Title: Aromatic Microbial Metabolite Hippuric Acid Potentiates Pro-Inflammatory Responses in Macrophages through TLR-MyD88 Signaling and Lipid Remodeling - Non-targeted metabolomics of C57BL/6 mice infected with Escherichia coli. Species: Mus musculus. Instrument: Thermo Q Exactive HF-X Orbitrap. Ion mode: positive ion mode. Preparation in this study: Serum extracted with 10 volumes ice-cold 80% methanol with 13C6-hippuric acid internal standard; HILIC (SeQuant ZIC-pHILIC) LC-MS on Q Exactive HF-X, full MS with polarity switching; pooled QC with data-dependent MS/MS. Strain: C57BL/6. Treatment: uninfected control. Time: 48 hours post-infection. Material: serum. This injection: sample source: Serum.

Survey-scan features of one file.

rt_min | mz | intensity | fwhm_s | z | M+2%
14.91 | 144.983 | 2.3e6 | 8 | - | -
14.91 | 374.905 | 4.0e5 | 119 | - | -
14.95 | 156.991 | 5.6e5 | 270 | - | -
14.97 | 114.092 | 6.8e6 | 10 | - | -
14.97 | 552.846 | 9.3e5 | 95 | - | -
14.97 | 411.918 | 4.0e5 | 93 | - | -
15.00 | 144.982 | 2.1e6 | 5 | - | -
15.02 | 122.081 | 7.2e6 | 8 | - | -
15.02 | 195.123 | 9.6e5 | 27 | - | -
15.08 | 239.139 | 3.9e6 | 77 | - | -
15.08 | 144.983 | 2.2e6 | 25 | - | -
15.10 | 214.091 | 3.5e6 | 95 | - | -
15.10 | 212.091 | 7.9e5 | 11 | - | -
15.10 | 73.065 | 5.1e5 | 131 | - | -
15.10 | 176.968 | 4.1e5 | 26 | - | -
15.12 | 254.949 | 4.6e5 | 120 | - | -
15.14 | 165.088 | 2.1e6 | 31 | - | -
15.17 | 152.128 | 3.4e6 | 239 | - | -
15.19 | 176.967 | 3.5e5 | 6 | - | -
15.23 | 59.061 | 4.8e6 | 14 | - | -
15.25 | 61.040 | 2.0e6 | 45 | - | -
15.29 | 172.134 | 2.5e6 | 24 | - | -
15.29 | 212.090 | 6.8e5 | 42 | - | -
15.33 | 114.092 | 7.0e6 | 3 | - | -
15.33 | 124.097 | 1.4e6 | 237 | - | -
15.34 | 194.085 | 7.1e6 | 8 | - | -
15.36 | 109.102 | 9.6e5 | 94 | - | -
15.36 | 235.967 | 6.7e5 | 190 | - | -
15.36 | 53.024 | 5.5e5 | 37 | - | -
15.38 | 88.076 | 5.5e6 | 7 | - | -
15.40 | 369.962 | 4.8e5 | 122 | - | -
15.42 | 59.061 | 3.3e6 | 10 | - | -
15.44 | 114.092 | 6.9e6 | 26 | - | -
15.44 | 88.076 | 5.5e6 | 10 | - | -
15.46 | 236.938 | 3.4e5 | 93 | - | -
15.48 | 123.041 | 8.8e5 | 294 | - | -
15.48 | 212.091 | 5.9e5 | 8 | - | -
15.50 | 376.894 | 3.2e5 | 91 | - | -
15.51 | 122.081 | 6.7e6 | 8 | - | -
15.51 | 212.102 | 6.3e5 | 57 | - | -
